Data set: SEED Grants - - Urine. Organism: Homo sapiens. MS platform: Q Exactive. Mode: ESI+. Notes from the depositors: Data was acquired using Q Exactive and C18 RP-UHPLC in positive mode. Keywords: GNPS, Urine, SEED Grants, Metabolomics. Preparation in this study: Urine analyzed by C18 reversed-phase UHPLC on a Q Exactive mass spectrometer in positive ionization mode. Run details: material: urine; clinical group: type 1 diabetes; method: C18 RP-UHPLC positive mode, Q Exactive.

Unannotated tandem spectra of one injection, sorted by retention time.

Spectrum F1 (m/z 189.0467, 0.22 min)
101.019=0.044
118.046=0.060
119.030=0.355
129.014=0.077
137.041=0.202
147.025=1.000
148.026=0.087
161.052=0.190
165.036=0.269
179.062=0.106

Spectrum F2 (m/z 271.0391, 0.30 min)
90.977=0.109
104.992=1.000
116.992=0.214
135.003=0.263
140.068=0.091
158.030=0.035
164.930=0.042
165.013=0.178
203.052=0.216
225.035=0.063

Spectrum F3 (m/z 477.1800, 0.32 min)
124.037=0.048
132.987=0.060
143.031=0.450
154.969=0.150
164.932=0.073
236.997=0.099
244.079=0.216
258.978=0.070
364.121=1.000
378.937=0.096

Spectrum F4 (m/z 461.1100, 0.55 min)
114.037=0.125
146.027=0.106
163.983=0.449
178.036=0.090
196.060=0.215
214.071=0.239
218.030=0.128
242.100=0.487
248.059=0.072
308.025=1.000

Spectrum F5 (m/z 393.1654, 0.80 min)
85.028=0.027
114.066=0.019
144.081=0.026
146.060=0.196
149.023=0.020
159.092=0.028
171.102=0.032
188.071=1.000
189.074=0.062
205.097=0.257

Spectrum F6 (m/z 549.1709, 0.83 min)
118.065=0.012
132.081=0.012
144.081=0.029
146.060=0.214
159.092=0.030
170.060=0.013
188.071=1.000
189.074=0.058
205.097=0.238
206.101=0.014

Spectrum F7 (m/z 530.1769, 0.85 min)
118.065=0.011
132.044=0.018
132.081=0.012
144.081=0.030
146.060=0.185
159.092=0.029
188.070=1.000
189.074=0.049
205.097=0.252
206.101=0.015

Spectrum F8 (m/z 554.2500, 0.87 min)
86.096=0.031
93.070=0.055
146.060=0.165
151.112=0.038
164.037=0.029
188.071=1.000
189.074=0.120
205.097=0.260
211.058=0.284
441.143=0.046

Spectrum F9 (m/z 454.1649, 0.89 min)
114.066=0.017
116.071=0.022
144.080=0.034
146.060=0.226
151.039=0.023
159.092=0.024
188.071=1.000
189.074=0.073
205.097=0.232
206.101=0.026

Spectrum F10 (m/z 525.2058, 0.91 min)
144.081=0.020
146.060=0.189
148.060=0.023
159.092=0.027
181.072=0.050
188.070=1.000
189.074=0.046
205.097=0.309
206.100=0.016

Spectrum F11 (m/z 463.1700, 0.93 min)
114.066=0.164
143.032=0.244
154.048=0.118
188.070=0.407
205.097=0.114
230.079=0.386
343.084=0.124
343.126=1.000
344.130=0.092
463.173=0.129

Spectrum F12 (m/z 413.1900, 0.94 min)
105.033=0.610
114.066=1.000
137.059=0.132
146.060=0.136
188.071=0.200
188.107=0.299
211.058=0.183
233.040=0.126
285.159=0.108
329.149=0.305

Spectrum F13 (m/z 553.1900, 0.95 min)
86.096=0.033
132.102=0.023
136.061=0.054
144.081=0.019
146.060=0.229
159.091=0.022
188.071=1.000
189.074=0.084
205.097=0.288
441.141=0.022

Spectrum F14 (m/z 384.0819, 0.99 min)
188.071=0.087
227.023=0.078
238.039=0.088
256.049=0.595
274.059=0.210
282.028=0.388
300.038=1.000
318.049=0.081
324.050=0.311
342.061=0.331

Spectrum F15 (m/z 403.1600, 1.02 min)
61.040=0.092
114.066=0.163
151.039=0.201
193.086=0.043
227.125=1.000
227.146=0.041
228.066=0.032
228.128=0.040
235.105=0.029
403.158=0.712

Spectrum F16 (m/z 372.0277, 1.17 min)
195.051=0.107
195.113=0.135
199.022=0.181
206.012=0.176
224.023=1.000
230.023=0.182
242.034=0.190
248.034=0.316
266.044=0.352
330.006=0.291

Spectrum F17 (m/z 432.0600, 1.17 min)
206.012=0.229
224.023=0.892
230.023=0.187
242.033=0.226
248.034=0.450
266.045=0.537
287.984=0.075
311.996=0.226
330.006=1.000
352.148=0.153

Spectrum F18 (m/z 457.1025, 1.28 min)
192.033=0.298
208.059=0.057
210.044=0.951
228.054=0.184
236.023=0.515
254.033=1.000
327.101=0.240
353.081=0.074
397.071=0.526
415.081=0.224

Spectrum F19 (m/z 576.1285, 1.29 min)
192.033=0.316
210.044=1.000
228.054=0.193
236.023=0.567
254.033=0.947
327.101=0.298
353.081=0.069
397.070=0.727
398.074=0.070
415.081=0.289

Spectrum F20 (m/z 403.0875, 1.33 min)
105.033=0.232
134.060=0.043
162.055=0.053
224.029=1.000
225.033=0.047
227.141=0.119
295.101=0.036
339.092=0.023
344.072=0.030
383.082=0.063

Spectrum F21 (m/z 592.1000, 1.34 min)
105.034=0.193
118.065=0.529
208.006=0.211
310.039=0.151
325.063=1.000
328.050=0.440
329.052=0.142
340.051=0.141
341.056=0.140
343.073=0.205

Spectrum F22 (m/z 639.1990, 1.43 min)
116.002=0.121
134.012=0.086
160.028=0.098
188.059=0.109
214.075=0.114
237.090=0.405
255.101=1.000
273.111=0.215
416.150=0.130
460.139=0.402

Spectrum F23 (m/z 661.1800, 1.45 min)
116.002=0.059
160.028=0.098
192.033=0.083
206.048=0.153
259.075=1.000
260.056=0.092
277.085=0.691
321.075=0.112
438.134=0.102
482.123=0.336

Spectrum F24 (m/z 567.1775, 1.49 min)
116.002=0.087
142.017=0.094
160.028=0.151
192.033=0.097
206.048=0.119
259.075=1.000
277.085=0.717
303.070=0.195
344.127=0.180
567.178=0.070

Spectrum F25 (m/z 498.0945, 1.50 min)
157.990=0.185
175.017=0.188
232.042=0.104
234.021=1.000
274.038=0.419
275.047=0.749
276.030=0.106
293.058=0.875
307.036=0.526
319.039=0.441

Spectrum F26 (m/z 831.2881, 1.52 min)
160.028=0.096
192.033=0.070
206.049=0.079
259.075=1.000
260.082=0.056
277.085=0.712
344.128=0.161
479.198=0.057
523.186=0.064
567.176=0.218

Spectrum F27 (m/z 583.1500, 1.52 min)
157.990=0.118
232.042=0.178
234.021=1.000
273.032=0.156
274.039=0.398
275.046=0.625
293.058=0.706
307.037=0.504
319.037=0.294
361.083=0.105

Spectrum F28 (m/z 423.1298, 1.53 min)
116.002=0.058
206.049=0.101
259.075=1.000
260.059=0.062
274.039=0.321
277.085=0.877
319.107=0.074
321.075=0.167
339.087=0.061
363.099=0.130

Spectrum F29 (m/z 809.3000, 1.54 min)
160.029=0.185
227.071=0.138
237.092=0.178
255.101=0.525
259.075=1.000
277.085=0.697
322.143=0.192
344.128=0.223
373.144=0.076
545.191=0.281

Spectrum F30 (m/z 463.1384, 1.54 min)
97.991=0.114
116.002=0.189
134.013=0.107
206.049=0.306
224.060=0.113
259.075=1.000
260.059=0.138
277.085=0.509
321.075=0.122
463.138=0.201

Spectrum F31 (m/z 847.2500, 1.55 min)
208.004=0.143
232.042=0.200
234.021=0.890
273.032=0.198
274.039=0.960
275.046=0.831
293.058=1.000
307.037=0.596
319.036=0.351
583.146=0.094

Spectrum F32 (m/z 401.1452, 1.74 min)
160.076=0.236
196.131=0.485
214.075=0.093
237.091=0.415
255.101=1.000
273.111=0.219
297.122=0.112
299.092=0.205
341.114=0.171
372.163=0.261

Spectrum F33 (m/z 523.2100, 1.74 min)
116.002=0.128
160.028=0.119
188.059=0.116
214.075=0.109
227.070=0.154
237.091=0.402
255.101=1.000
273.112=0.169
322.144=0.396
523.205=0.109

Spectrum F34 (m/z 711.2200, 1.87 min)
116.002=0.087
237.091=0.405
255.101=1.000
273.112=0.142
322.142=0.192
393.977=0.095
435.225=0.093
523.203=0.171
524.031=0.101
680.966=0.090

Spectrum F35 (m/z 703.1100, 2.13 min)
94.063=0.016
108.042=0.031
152.032=0.076
158.061=1.000
186.020=0.059
200.017=0.358
234.005=0.193
299.048=0.068
363.048=0.872
364.050=0.056

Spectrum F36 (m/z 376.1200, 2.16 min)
85.028=0.036
114.066=0.032
124.052=0.069
139.075=0.665
140.079=0.033
165.055=0.149
165.091=0.033
183.065=1.000
184.069=0.054
319.136=0.072

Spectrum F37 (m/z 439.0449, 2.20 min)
70.065=0.115
142.017=0.302
160.028=0.633
178.039=0.106
219.995=0.129
233.993=0.111
238.005=0.168
301.034=0.578
319.046=0.240
379.013=1.000

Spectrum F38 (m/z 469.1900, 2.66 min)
116.002=0.161
134.012=0.191
215.128=0.342
228.092=0.213
231.053=0.198
251.106=0.576
269.117=1.000
287.127=0.231
425.197=0.140
469.185=0.401

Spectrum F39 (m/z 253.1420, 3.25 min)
81.070=0.977
93.070=0.657
95.086=1.000
107.085=0.569
135.081=0.581
173.132=0.952
174.055=0.841
201.127=0.792
219.138=0.938
237.149=0.683

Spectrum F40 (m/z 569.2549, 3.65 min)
61.040=0.126
83.086=0.040
85.028=0.248
103.039=0.030
113.023=0.039
131.034=0.037
141.018=1.000
159.029=0.337
177.039=0.069
317.050=0.056

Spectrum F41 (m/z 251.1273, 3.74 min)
85.028=0.687
133.065=0.196
145.101=0.286
169.101=0.200
173.096=0.212
187.112=0.296
191.106=0.232
215.107=0.227
233.117=0.217
251.125=1.000

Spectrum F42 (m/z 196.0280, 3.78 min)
55.055=0.025
61.011=0.116
89.042=0.175
93.070=0.023
95.049=0.034
103.058=1.000
113.964=0.021
114.037=0.040
135.117=0.022
148.025=0.055

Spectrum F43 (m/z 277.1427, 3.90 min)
93.070=0.120
121.101=0.111
165.091=0.149
189.091=0.174
215.107=0.126
217.123=0.153
231.138=0.398
241.122=0.202
259.133=0.356
277.142=1.000

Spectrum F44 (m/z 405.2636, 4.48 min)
81.070=0.343
93.070=0.136
95.085=0.261
97.065=0.500
209.133=0.464
293.190=0.120
333.221=0.353
351.231=0.450
369.243=1.000
405.266=0.746

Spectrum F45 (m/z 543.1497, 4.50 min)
114.066=0.179
263.095=0.077
281.106=1.000
299.116=0.461
323.127=0.182
325.095=0.102
341.138=0.074
343.107=0.194
367.112=0.133
385.123=0.038

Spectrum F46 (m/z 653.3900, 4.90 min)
83.086=0.031
126.091=0.037
134.097=0.107
156.125=0.028
176.108=0.107
236.128=1.000
236.191=0.028
237.132=0.043
284.295=0.032
361.213=0.175

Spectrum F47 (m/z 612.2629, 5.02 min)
93.131=0.048
229.965=0.125
261.318=0.058
326.205=0.055
428.287=0.068
454.263=0.504
472.274=1.000
473.275=0.067
490.285=0.072
552.227=0.409

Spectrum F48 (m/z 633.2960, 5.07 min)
224.059=0.070
240.054=0.089
254.072=0.080
329.117=0.250
347.129=1.000
348.133=0.076
349.144=0.570
359.129=0.066
365.138=0.199
367.152=0.207

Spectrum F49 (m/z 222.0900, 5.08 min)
98.986=0.197
105.033=0.501
105.070=0.051
116.997=0.242
135.008=0.461
158.023=0.097
163.002=0.123
181.072=1.000
194.092=0.645
222.088=0.377

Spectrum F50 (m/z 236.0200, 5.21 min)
98.987=0.464
116.997=0.488
135.008=0.574
152.974=0.899
159.019=0.444
170.944=0.167
170.984=0.589
177.030=1.000
194.995=0.132
195.040=0.128

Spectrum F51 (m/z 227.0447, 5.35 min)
84.960=0.431
98.986=0.100
101.986=0.051
102.970=0.100
114.066=0.159
116.997=0.140
135.008=0.155
144.992=0.286
163.003=1.000
181.013=0.146

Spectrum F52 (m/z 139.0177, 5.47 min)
56.965=1.000
61.040=0.117
97.991=0.054
113.964=0.256
116.972=0.096
121.039=0.166
122.060=0.062
131.974=0.180
132.969=0.061
135.008=0.055

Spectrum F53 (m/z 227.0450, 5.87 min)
84.960=0.436
98.986=0.115
102.970=0.099
114.066=0.085
116.997=0.133
135.008=0.151
144.992=0.266
161.969=0.070
163.002=1.000
181.013=0.139

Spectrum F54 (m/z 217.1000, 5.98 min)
74.931=0.124
98.986=0.318
116.997=0.411
135.008=0.649
151.939=0.125
152.974=1.000
153.937=0.338
170.984=0.824
176.070=0.176
200.128=0.111

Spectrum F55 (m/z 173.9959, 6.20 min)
74.931=0.082
84.960=0.023
98.987=0.068
116.997=0.100
130.065=1.000
135.008=0.167
151.939=0.150
152.973=0.045
153.937=0.091
170.985=0.053

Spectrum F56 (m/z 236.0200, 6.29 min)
83.022=0.184
98.987=0.439
116.997=0.410
135.008=0.541
152.974=1.000
159.019=0.525
170.944=0.386
170.984=0.680
177.029=0.941
194.995=0.215

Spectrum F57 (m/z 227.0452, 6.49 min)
84.960=0.396
98.987=0.110
102.970=0.097
116.997=0.128
117.980=0.137
135.008=0.140
144.992=0.292
161.970=0.159
163.003=1.000
181.013=0.117

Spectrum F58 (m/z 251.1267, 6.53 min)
80.948=0.176
105.998=0.043
167.950=0.080
168.946=0.175
173.097=0.041
209.118=0.196
211.108=1.000
243.852=0.042

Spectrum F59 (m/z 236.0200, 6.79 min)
83.022=0.188
98.987=0.451
116.997=0.502
135.008=0.553
152.974=0.730
159.019=0.430
170.945=0.569
170.984=0.583
172.943=0.226
177.029=1.000

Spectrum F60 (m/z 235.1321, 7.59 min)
84.081=0.141
91.964=0.132
116.997=0.101
135.008=0.096
152.935=0.326
152.974=0.106
170.946=1.000
170.984=0.111
177.030=0.135
188.957=0.184
